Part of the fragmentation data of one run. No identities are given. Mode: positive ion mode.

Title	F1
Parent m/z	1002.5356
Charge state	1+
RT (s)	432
#Mass  rel. int. %
89.0602  12
103.0757  100
147.1015  20
155.0701  24
173.0807  7
217.1071  8
283.0299  22
285.0091  26
297.0456  90
298.0459  24
END

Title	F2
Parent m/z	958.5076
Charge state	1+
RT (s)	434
#Mass  rel. int. %
89.0602  9
103.0757  97
147.1015  21
155.0702  15
283.0301  23
285.0090  23
297.0457  100
298.0462  25
299.0429  7
301.0408  8
END

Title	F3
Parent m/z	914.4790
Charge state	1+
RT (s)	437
#Mass  rel. int. %
89.0602  10
103.0757  95
147.1014  18
155.0700  10
283.0300  21
285.0091  19
297.0456  100
298.0461  26
299.0425  6
301.0402  6
END

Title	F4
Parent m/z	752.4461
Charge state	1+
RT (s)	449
#Mass  rel. int. %
89.0602  12
103.0757  100
104.0789  5
133.0859  7
147.0471  10
147.1014  29
221.0840  6
239.0947  31
240.0952  7
752.4460  8
END

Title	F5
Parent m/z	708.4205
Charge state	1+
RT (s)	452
#Mass  rel. int. %
89.0602  10
103.0757  100
133.0859  6
147.0471  11
147.1014  26
207.0866  5
221.0840  5
239.0947  29
240.0955  6
708.4200  8
END

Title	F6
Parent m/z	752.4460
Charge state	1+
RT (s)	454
#Mass  rel. int. %
89.0602  11
103.0757  100
104.0790  5
133.0860  8
147.0471  10
147.1015  29
221.0840  6
239.0947  31
240.0954  7
752.4460  8
END

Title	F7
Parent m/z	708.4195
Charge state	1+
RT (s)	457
#Mass  rel. int. %
89.0602  10
103.0757  100
133.0859  5
147.0471  12
147.1014  28
191.0732  5
239.0946  27
240.0953  6
251.1126  5
708.4191  8
END

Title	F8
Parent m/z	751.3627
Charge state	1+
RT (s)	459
#Mass  rel. int. %
89.0601  21
103.0756  65
133.0859  14
147.1014  17
193.0969  7
239.0946  15
299.0612  100
300.0618  27
301.0590  8
315.1794  6
END

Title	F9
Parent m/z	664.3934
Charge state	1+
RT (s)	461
#Mass  rel. int. %
89.0602  8
103.0757  100
104.0789  6
147.0470  12
147.1014  26
207.0866  7
239.0946  25
240.0953  6
251.1125  6
664.3932  9
END

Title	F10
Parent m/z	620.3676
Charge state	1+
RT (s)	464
#Mass  rel. int. %
89.0601  6
103.0757  100
147.0471  11
147.1014  27
181.0709  6
207.0865  9
239.0946  24
240.0955  5
251.1126  8
620.3669  6
END

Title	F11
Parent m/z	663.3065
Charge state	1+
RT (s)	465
#Mass  rel. int. %
89.0602  13
103.0757  70
133.0859  8
147.0471  7
147.1014  17
239.0946  20
283.0290  7
299.0613  100
300.0618  30
301.0591  11
END

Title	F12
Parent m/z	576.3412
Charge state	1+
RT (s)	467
#Mass  rel. int. %
89.0601  5
103.0756  100
104.0789  5
147.0471  4
147.1014  26
181.0708  7
207.0865  14
239.0945  16
251.1125  11
576.3405  5
END

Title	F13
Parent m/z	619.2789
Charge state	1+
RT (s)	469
#Mass  rel. int. %
89.0602  13
103.0757  65
133.0859  7
147.0471  7
147.1014  14
239.0946  22
281.0502  7
299.0613  100
300.0618  30
301.0589  10
END

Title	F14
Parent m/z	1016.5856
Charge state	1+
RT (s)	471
#Mass  rel. int. %
89.0602  3
103.0757  100
104.0802  4
147.0472  7
147.1014  28
181.0709  6
191.0732  3
207.0865  11
225.0426  9
251.1127  6
END

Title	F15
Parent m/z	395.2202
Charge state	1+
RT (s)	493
#Mass  rel. int. %
116.9734  41
158.9950  30
173.0107  61
174.9902  81
177.0080  49
189.0056  88
203.0210  29
331.1775  100
333.1731  30
349.1881  79
END

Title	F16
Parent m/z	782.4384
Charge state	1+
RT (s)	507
#Mass  rel. int. %
89.0601  9
103.0756  100
133.0858  5
147.0470  10
147.1014  24
225.0425  31
226.0429  6
227.0220  5
237.0787  7
782.4378  6
END

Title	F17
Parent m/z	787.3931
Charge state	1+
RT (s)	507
#Mass  rel. int. %
89.0601  4
91.0579  1
95.0163  2
103.0756  22
104.0790  2
123.0805  1
133.0860  2
147.0470  2
147.1013  5
787.3932  100
END

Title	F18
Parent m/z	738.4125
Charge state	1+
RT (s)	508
#Mass  rel. int. %
89.0601  7
91.0578  5
103.0756  100
104.0789  5
147.0470  12
147.1014  23
225.0426  27
226.0430  5
237.0787  8
738.4124  5
END

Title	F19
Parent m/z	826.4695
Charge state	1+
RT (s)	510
#Mass  rel. int. %
89.0602  12
91.0578  13
95.0162  6
103.0757  100
104.0790  6
133.0859  7
147.0471  10
147.1014  25
225.0427  26
355.0692  6
END

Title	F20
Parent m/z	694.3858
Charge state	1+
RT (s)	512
#Mass  rel. int. %
89.0601  7
91.0578  5
103.0756  100
104.0789  5
147.0470  10
147.1014  24
191.0731  4
225.0425  24
226.0430  5
237.0788  11
END

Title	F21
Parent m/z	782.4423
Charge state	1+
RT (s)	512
#Mass  rel. int. %
89.0602  10
91.0578  10
95.0163  5
103.0757  100
104.0789  5
133.0858  6
147.0470  10
147.1014  25
225.0426  24
237.0791  5
END

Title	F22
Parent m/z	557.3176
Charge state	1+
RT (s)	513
#Mass  rel. int. %
89.0602  9
91.0587  5
95.0163  11
103.0757  100
133.0859  5
147.0471  16
147.1014  14
181.0710  6
191.0733  5
299.0612  22
END

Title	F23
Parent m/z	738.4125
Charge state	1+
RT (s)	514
#Mass  rel. int. %
89.0601  7
91.0578  6
103.0756  100
147.0471  12
147.1014  26
191.0731  5
225.0426  28
226.0427  6
237.0787  8
738.4122  6
END

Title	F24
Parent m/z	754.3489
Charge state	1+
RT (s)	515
#Mass  rel. int. %
89.0602  9
91.0578  43
103.0757  53
147.1014  13
285.0093  45
286.0096  11
355.0695  100
356.0699  38
357.0679  12
373.0800  16
END

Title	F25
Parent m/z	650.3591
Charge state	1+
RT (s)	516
#Mass  rel. int. %
89.0602  6
91.0578  4
103.0757  100
104.0790  5
147.1014  23
207.0866  6
225.0427  18
237.0790  11
255.0896  5
281.1052  5
END

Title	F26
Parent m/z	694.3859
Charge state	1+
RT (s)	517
#Mass  rel. int. %
89.0602  5
91.0578  5
103.0757  100
147.0471  9
147.1014  28
207.0865  5
225.0427  25
226.0430  5
237.0788  11
694.3866  5
END

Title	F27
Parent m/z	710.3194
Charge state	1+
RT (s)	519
#Mass  rel. int. %
91.0578  45
103.0757  55
147.1015  13
285.0093  45
286.0095  11
309.2784  14
355.0695  100
356.0700  39
357.0676  13
373.0801  16
END

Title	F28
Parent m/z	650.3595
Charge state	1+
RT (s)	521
#Mass  rel. int. %
89.0602  5
91.0579  6
103.0757  100
104.0790  5
147.1015  25
207.0865  6
225.0427  18
237.0789  13
255.0895  5
281.1051  5
END

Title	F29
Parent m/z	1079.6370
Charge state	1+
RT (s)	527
#Mass  rel. int. %
89.0611  4
103.0757  36
147.1014  7
348.1798  6
709.4505  4
727.4600  10
728.4610  4
901.5046  10
902.5054  5
1079.6378  100
END

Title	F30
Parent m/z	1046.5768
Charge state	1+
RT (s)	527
#Mass  rel. int. %
89.0602  6
103.0757  100
104.0802  5
147.0471  6
147.1014  23
181.0709  5
207.0863  4
225.0427  5
237.0790  5
299.0612  14
END

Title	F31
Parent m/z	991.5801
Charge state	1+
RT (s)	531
#Mass  rel. int. %
89.0602  8
95.0162  6
103.0757  78
133.0858  5
147.0471  6
147.1014  15
348.1810  6
639.4089  10
813.4492  10
991.5854  100
END

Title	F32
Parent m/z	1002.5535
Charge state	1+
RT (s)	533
#Mass  rel. int. %
89.0601  7
95.0163  4
103.0757  100
104.0790  4
133.0860  4
147.0470  6
147.1014  23
167.0554  4
225.0427  4
299.0615  13
END

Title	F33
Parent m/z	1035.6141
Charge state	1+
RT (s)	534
#Mass  rel. int. %
89.0602  12
95.0163  8
103.0757  100
133.0858  6
147.0489  7
147.1015  21
683.4392  12
857.4773  10
858.4802  6
1035.6122  99
END

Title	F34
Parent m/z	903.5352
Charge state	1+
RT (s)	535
#Mass  rel. int. %
89.0602  8
95.0162  5
103.0757  63
147.0470  5
147.1015  13
348.1808  8
551.3546  8
725.3973  9
726.3981  5
903.5331  100
END

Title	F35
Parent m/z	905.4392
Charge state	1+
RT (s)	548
#Mass  rel. int. %
87.0446  2
89.0602  7
95.0162  4
103.0757  52
104.0789  3
133.0857  4
147.0470  4
147.1015  11
225.0424  3
905.4393  100
END

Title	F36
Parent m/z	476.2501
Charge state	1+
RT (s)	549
#Mass  rel. int. %
90.9778  7
103.0767  11
111.0456  10
155.0701  100
173.0811  22
200.2378  21
217.1105  17
389.1866  12
433.2060  85
434.2132  19
END

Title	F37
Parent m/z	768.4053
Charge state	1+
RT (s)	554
#Mass  rel. int. %
89.0601  5
103.0757  100
104.0790  5
147.0471  9
147.1014  25
167.0553  13
225.0426  5
237.0788  6
299.0612  14
311.0974  4
END

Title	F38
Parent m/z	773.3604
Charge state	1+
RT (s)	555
#Mass  rel. int. %
89.0602  4
91.0579  2
95.0163  4
103.0757  38
104.0791  2
133.0859  2
147.0470  4
147.1014  9
299.0610  2
773.3600  100
END

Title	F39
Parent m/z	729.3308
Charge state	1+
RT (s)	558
#Mass  rel. int. %
89.0602  4
95.0163  3
103.0757  30
104.0790  2
133.0857  3
147.0470  3
147.1014  6
225.0421  2
309.2787  2
729.3333  100
END

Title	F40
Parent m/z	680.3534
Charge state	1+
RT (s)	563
#Mass  rel. int. %
89.0611  10
91.0578  6
103.0757  100
133.0860  6
147.0472  7
147.1014  29
167.0551  8
237.0791  8
299.0611  9
311.0991  6
END

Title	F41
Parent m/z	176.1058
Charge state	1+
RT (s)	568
#Mass  rel. int. %
82.0531  33
93.0451  9
94.0530  16
95.0608  22
108.0684  11
134.0712  55
135.0791  100
136.0858  12
161.0819  9
176.1057  60
END

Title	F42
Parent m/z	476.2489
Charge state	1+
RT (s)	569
#Mass  rel. int. %
111.0455  13
155.0701  100
156.0753  4
173.0830  21
200.2370  50
201.2433  11
217.1071  20
389.1877  10
433.2062  91
434.2083  19
END

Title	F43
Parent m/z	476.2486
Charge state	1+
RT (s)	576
#Mass  rel. int. %
111.0456  10
155.0702  100
156.0755  10
173.0807  25
200.2372  56
201.2440  15
217.1077  16
389.1812  13
433.2065  81
434.2094  27
END

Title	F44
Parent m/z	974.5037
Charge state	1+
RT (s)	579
#Mass  rel. int. %
87.0445  5
89.0601  11
91.0578  6
103.0757  100
133.0859  5
147.0470  10
147.1014  25
167.0553  8
239.0946  18
299.0612  10
END

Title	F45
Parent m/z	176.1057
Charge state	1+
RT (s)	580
#Mass  rel. int. %
82.0531  36
93.0452  8
94.0530  18
95.0608  22
108.0685  11
134.0713  57
135.0791  100
136.0856  11
161.0819  8
176.1057  66
END

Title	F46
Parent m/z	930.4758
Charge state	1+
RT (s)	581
#Mass  rel. int. %
89.0602  8
91.0578  5
95.0163  4
103.0757  100
147.0471  10
147.1014  23
167.0552  7
225.0428  4
239.0947  16
299.0613  11
END

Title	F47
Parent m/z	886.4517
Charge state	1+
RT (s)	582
#Mass  rel. int. %
89.0602  7
91.0578  6
103.0757  100
104.0802  5
147.0471  10
147.1014  22
167.0553  7
225.0426  5
239.0948  15
299.0612  11
END

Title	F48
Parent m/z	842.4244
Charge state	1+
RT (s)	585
#Mass  rel. int. %
89.0602  7
91.0578  6
103.0757  100
104.0790  5
147.0471  8
147.1014  26
167.0555  7
237.0792  5
239.0947  12
299.0612  9
END

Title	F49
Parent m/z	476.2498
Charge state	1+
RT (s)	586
#Mass  rel. int. %
98.9857  11
111.0456  12
155.0702  100
173.0808  21
200.2372  62
201.2435  10
217.1103  20
389.1814  15
433.2067  89
434.2109  19
END

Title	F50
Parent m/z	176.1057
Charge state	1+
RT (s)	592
#Mass  rel. int. %
82.0531  34
93.0452  8
94.0530  15
95.0608  20
108.0685  9
134.0713  52
135.0791  100
136.0855  10
161.0820  8
176.1057  63
END

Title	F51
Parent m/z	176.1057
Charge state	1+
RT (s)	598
#Mass  rel. int. %
82.0531  33
93.0451  8
94.0529  17
95.0608  20
108.0684  11
134.0712  58
135.0790  100
136.0853  9
161.0818  8
176.1056  59
END

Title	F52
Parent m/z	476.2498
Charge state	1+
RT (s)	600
#Mass  rel. int. %
111.0457  14
155.0701  100
156.0755  9
173.0808  25
200.2371  85
201.2433  14
217.1063  23
389.1891  10
433.2066  76
434.2096  25
END

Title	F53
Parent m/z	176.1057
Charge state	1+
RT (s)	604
#Mass  rel. int. %
82.0530  33
93.0451  8
94.0529  16
95.0608  21
108.0684  10
134.0712  55
135.0790  100
136.0850  9
161.0819  8
176.1056  62
END

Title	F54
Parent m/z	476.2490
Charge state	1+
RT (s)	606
#Mass  rel. int. %
111.0456  11
155.0702  100
156.0755  9
173.0806  26
200.2372  92
201.2412  21
217.1067  22
389.1798  16
433.2070  86
434.2088  25
END

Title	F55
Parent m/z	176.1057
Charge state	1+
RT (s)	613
#Mass  rel. int. %
82.0531  38
93.0452  8
94.0530  15
95.0608  23
108.0685  10
134.0712  55
135.0790  100
136.0855  10
161.0819  10
176.1056  66
END

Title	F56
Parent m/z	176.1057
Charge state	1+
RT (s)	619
#Mass  rel. int. %
82.0531  36
93.0452  9
94.0530  16
95.0608  23
108.0685  9
134.0712  59
135.0791  100
136.0856  10
161.0820  9
176.1056  62
END

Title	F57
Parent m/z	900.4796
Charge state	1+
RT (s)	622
#Mass  rel. int. %
89.0602  11
91.0578  6
95.0163  8
103.0757  100
104.0792  6
133.0876  6
147.0470  7
147.1014  21
225.0425  7
299.0622  6
END

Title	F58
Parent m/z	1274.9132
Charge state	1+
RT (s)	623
#Mass  rel. int. %
89.0609  4
95.0170  4
103.0757  83
147.1018  18
225.0464  4
299.0663  3
309.2820  3
1274.9106  100
END

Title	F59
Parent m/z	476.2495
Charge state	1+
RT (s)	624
#Mass  rel. int. %
111.0453  12
155.0701  100
173.0808  28
200.2371  72
201.2429  10
217.1067  17
389.1881  13
433.1501  5
433.2060  77
434.2111  20
END

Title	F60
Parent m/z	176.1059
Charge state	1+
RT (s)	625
#Mass  rel. int. %
82.0531  29
93.0452  8
94.0530  16
95.0608  17
108.0684  9
134.0713  53
135.0791  100
136.0846  8
161.0820  8
176.1056  58
END

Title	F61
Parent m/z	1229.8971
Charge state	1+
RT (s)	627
#Mass  rel. int. %
89.0610  4
95.0169  2
103.0757  37
104.0799  2
133.0871  2
147.1035  7
225.0447  3
309.2833  1
430.8847  1
1229.8818  100
END

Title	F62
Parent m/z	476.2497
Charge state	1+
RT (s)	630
#Mass  rel. int. %
111.0456  15
155.0702  100
156.0755  8
173.0808  23
200.2373  76
201.2435  23
217.1068  19
389.1883  12
433.2064  88
434.2090  23
END

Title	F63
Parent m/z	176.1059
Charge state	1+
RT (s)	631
#Mass  rel. int. %
82.0531  28
93.0451  8
94.0530  17
95.0608  17
108.0684  10
134.0712  53
135.0791  100
136.0853  9
153.0895  7
176.1056  56
END

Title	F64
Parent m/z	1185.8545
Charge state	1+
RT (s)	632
#Mass  rel. int. %
89.0610  3
103.0757  34
104.0799  1
133.0871  1
147.0483  2
147.1033  7
309.2820  1
903.6144  3
904.6089  2
1185.8558  100
END

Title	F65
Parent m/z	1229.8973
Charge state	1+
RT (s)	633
#Mass  rel. int. %
89.0606  5
95.0167  2
103.0756  56
133.0868  2
147.0474  3
147.1022  9
309.2813  2
947.6234  6
948.6235  2
1229.8832  100
END

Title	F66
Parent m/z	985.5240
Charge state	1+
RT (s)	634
#Mass  rel. int. %
87.0453  5
89.0610  11
95.0164  7
103.0757  100
104.0790  6
133.0876  6
147.0475  6
147.1014  15
299.0659  5
309.2784  28
END

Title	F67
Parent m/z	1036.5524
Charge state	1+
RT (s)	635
#Mass  rel. int. %
89.0601  12
95.0172  7
103.0757  100
133.0876  7
147.0490  6
147.1015  20
225.0462  5
253.2160  9
255.2318  8
309.2785  9
END

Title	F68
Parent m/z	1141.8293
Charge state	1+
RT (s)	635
#Mass  rel. int. %
89.0610  4
103.0757  45
147.1033  8
859.5900  4
1141.8295  100
END

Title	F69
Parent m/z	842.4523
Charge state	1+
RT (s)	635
#Mass  rel. int. %
89.0602  10
91.0578  5
95.0173  6
103.0757  100
104.0793  4
133.0859  6
147.0471  7
147.1034  17
167.0553  5
225.0426  6
END

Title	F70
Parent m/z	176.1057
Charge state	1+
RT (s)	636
#Mass  rel. int. %
82.0531  37
93.0452  9
94.0530  17
95.0608  22
108.0685  10
134.0713  55
135.0791  100
136.0856  10
161.0820  9
176.1056  65
END

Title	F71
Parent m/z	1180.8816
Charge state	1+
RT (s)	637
#Mass  rel. int. %
81.0712  4
83.0860  4
89.0601  3
95.0858  5
103.0757  11
309.2783  100
310.2815  20
END

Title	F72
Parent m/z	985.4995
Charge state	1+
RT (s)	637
#Mass  rel. int. %
89.0610  8
95.0164  7
103.0757  100
104.0802  6
133.0875  5
147.0473  6
147.1015  17
225.0461  5
299.0671  6
309.2779  15
END

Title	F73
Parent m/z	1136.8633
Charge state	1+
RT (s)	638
#Mass  rel. int. %
81.0704  4
83.0860  3
89.0601  3
95.0859  4
103.0756  11
309.2783  100
310.2818  19
END

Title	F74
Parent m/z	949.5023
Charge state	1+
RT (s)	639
#Mass  rel. int. %
89.0602  12
91.0586  5
95.0173  8
103.0757  100
104.0802  5
133.0862  7
147.0490  6
147.1015  19
225.0426  7
299.0653  4
END

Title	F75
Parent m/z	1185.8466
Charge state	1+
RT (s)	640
#Mass  rel. int. %
87.0446  2
89.0605  3
95.0165  2
103.0757  58
133.0866  2
147.0476  3
147.1013  12
903.5919  2
1074.9253  2
1185.8583  100
END

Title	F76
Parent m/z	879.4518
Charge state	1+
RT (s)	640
#Mass  rel. int. %
89.0611  10
91.0579  5
95.0163  8
103.0756  100
104.0790  5
133.0858  6
147.0471  8
147.1014  19
167.0551  4
225.0461  5
END

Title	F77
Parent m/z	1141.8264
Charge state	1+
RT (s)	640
#Mass  rel. int. %
89.0609  5
95.0171  4
103.0757  44
104.0800  2
133.0869  2
147.0903  1
147.1033  11
859.5943  5
860.5849  2
1141.8282  100
END

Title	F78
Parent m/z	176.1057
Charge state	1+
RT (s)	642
#Mass  rel. int. %
82.0531  37
93.0452  8
94.0530  16
95.0608  22
108.0685  9
134.0713  54
135.0791  100
136.0855  10
161.0820  9
176.1056  65
END

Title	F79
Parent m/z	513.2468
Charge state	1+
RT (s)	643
#Mass  rel. int. %
81.0453  100
82.0494  6
83.0617  4
155.0701  18
173.0834  4
200.2400  10
433.2057  11
END

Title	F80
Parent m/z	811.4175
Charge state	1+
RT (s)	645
#Mass  rel. int. %
87.0453  3
89.0610  12
91.0583  3
95.0170  4
103.0757  100
133.0872  6
147.0481  3
147.1032  17
225.0451  4
END

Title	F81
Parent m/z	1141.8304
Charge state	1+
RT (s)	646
#Mass  rel. int. %
89.0610  3
103.0757  42
126.1238  1
147.1037  10
226.9528  3
470.9290  2
859.5842  2
1046.9829  2
1141.8275  100
END

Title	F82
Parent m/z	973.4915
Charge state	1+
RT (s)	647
#Mass  rel. int. %
89.0607  5
90.9771  19
103.0757  100
147.1031  17
158.9661  18
226.9510  37
329.2463  6
451.2563  5
931.7150  6
973.4896  15
END

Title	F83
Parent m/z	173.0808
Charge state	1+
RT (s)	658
#Mass  rel. int. %
83.0506  23
101.0613  30
111.0457  49
114.0930  19
128.1452  84
129.0564  37
149.9426  44
151.9424  43
155.0724  55
173.0834  100
END

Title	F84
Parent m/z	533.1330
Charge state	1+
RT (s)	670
#Mass  rel. int. %
179.0026  38
245.0141  14
267.0568  29
271.0308  49
289.0366  51
315.0575  22
377.0884  89
378.0981  15
505.1478  12
533.1306  100
END

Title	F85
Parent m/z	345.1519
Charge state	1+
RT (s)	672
#Mass  rel. int. %
84.9608  5
155.0703  25
173.0827  14
208.8854  4
217.1098  11
225.1378  4
226.8959  4
308.8123  4
336.8108  5
345.1519  100
END

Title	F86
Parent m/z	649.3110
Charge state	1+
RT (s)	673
#Mass  rel. int. %
83.0502  5
111.0457  17
129.0559  3
155.0701  100
156.0753  5
173.0832  21
217.1102  31
306.7435  3
526.7983  4
649.3187  20
END

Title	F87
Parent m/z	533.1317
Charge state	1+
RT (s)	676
#Mass  rel. int. %
179.0027  39
245.0506  17
267.0522  31
271.0266  38
289.0414  47
315.0578  20
377.0893  100
378.0958  14
505.1406  14
533.1303  74
END

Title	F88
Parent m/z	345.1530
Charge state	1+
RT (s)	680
#Mass  rel. int. %
155.0702  21
173.0833  13
239.1212  3
256.7920  3
336.2844  3
345.1516  100
END

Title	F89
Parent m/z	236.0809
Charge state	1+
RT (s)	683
#Mass  rel. int. %
155.0702  21
169.9327  16
183.9120  21
201.9226  27
203.9382  22
213.9225  100
214.9261  8
219.9330  10
231.9330  17
236.0802  18
END

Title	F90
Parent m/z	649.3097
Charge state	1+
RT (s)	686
#Mass  rel. int. %
111.0455  17
119.8956  4
126.1001  4
155.0722  100
156.0758  8
173.0832  28
217.1068  34
482.9809  4
537.7191  5
649.3081  15
END

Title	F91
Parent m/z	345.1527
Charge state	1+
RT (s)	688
#Mass  rel. int. %
95.0372  2
111.0456  2
155.0702  15
173.0830  9
185.8976  2
217.1099  4
265.8551  2
322.8349  3
322.8697  13
345.1522  100
END

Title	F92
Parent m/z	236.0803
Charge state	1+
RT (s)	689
#Mass  rel. int. %
155.0701  15
169.9327  16
183.9120  21
201.9224  22
203.9382  19
213.9224  100
214.9225  9
219.9328  12
231.9329  17
236.0841  16
END

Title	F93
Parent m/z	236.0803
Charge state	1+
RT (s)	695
#Mass  rel. int. %
155.0701  16
163.0276  7
169.9327  18
183.9121  20
201.9225  28
203.9384  22
213.9225  100
219.9332  10
231.9330  17
236.0802  17
END

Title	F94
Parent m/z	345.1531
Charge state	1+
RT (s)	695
#Mass  rel. int. %
111.0452  3
155.0722  15
173.0832  12
217.1093  4
250.0131  3
256.7643  3
274.7729  3
294.8727  5
322.8676  11
345.1518  100
END

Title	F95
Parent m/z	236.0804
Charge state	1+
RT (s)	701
#Mass  rel. int. %
155.0702  18
169.9327  18
183.9119  19
201.9225  26
203.9383  22
213.9225  100
214.9263  9
219.9329  13
231.9331  17
236.0803  20
END

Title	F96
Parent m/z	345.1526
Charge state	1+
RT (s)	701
#Mass  rel. int. %
111.0451  4
150.9170  3
155.0610  3
155.0724  18
167.8622  3
173.0808  18
217.1097  5
294.8719  4
322.8683  12
345.1518  100
END

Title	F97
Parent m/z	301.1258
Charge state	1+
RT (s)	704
#Mass  rel. int. %
195.8976  5
224.8979  25
251.8890  28
254.8527  14
256.8526  7
267.8996  5
268.8570  6
277.8671  7
278.8736  5
301.1255  100
END

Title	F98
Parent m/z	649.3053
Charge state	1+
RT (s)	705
#Mass  rel. int. %
78.8946  4
83.0497  5
111.0453  9
155.0701  100
173.0832  20
217.1102  27
262.0028  5
330.0229  5
510.9178  5
649.3101  15
END

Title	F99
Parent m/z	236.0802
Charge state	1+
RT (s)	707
#Mass  rel. int. %
155.0701  23
163.0275  8
169.9327  19
183.9121  21
201.9225  26
203.9381  20
213.9224  100
219.9331  12
231.9328  17
236.0804  19
END

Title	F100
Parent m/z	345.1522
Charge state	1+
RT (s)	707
#Mass  rel. int. %
84.9607  3
155.0723  12
173.0827  13
192.9135  3
217.1088  5
229.2496  3
253.7772  3
294.8712  4
322.8689  12
345.1521  100
END

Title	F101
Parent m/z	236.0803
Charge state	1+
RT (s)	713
#Mass  rel. int. %
155.0703  18
169.9327  16
183.9120  18
201.9225  26
203.9382  21
213.9225  100
214.9261  9
219.9329  11
231.9332  17
236.0843  22
END

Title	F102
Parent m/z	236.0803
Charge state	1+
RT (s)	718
#Mass  rel. int. %
155.0701  21
163.0298  10
169.9326  15
183.9120  18
201.9224  25
203.9382  23
213.9225  100
219.9331  11
231.9369  14
236.0802  22
END

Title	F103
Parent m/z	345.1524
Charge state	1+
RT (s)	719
#Mass  rel. int. %
83.0506  2
84.9608  4
111.0452  3
155.0722  15
173.0832  13
217.1099  3
294.8722  2
322.8315  3
322.8690  10
345.1518  100
END

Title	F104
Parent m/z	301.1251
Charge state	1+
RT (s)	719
#Mass  rel. int. %
155.0718  4
206.8901  4
213.9096  5
224.9005  10
251.8891  17
254.8515  4
256.8524  6
277.8683  6
278.8759  3
301.1254  100
END

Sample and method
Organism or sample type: Homo sapiens
Instrument: Q Exactive
Preparation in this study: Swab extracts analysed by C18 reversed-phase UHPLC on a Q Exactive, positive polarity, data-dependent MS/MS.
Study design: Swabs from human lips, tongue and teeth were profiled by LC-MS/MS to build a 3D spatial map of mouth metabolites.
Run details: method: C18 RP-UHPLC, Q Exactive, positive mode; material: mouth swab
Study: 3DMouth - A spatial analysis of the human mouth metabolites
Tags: Human, Swab, Mouth, Teeth
MassIVE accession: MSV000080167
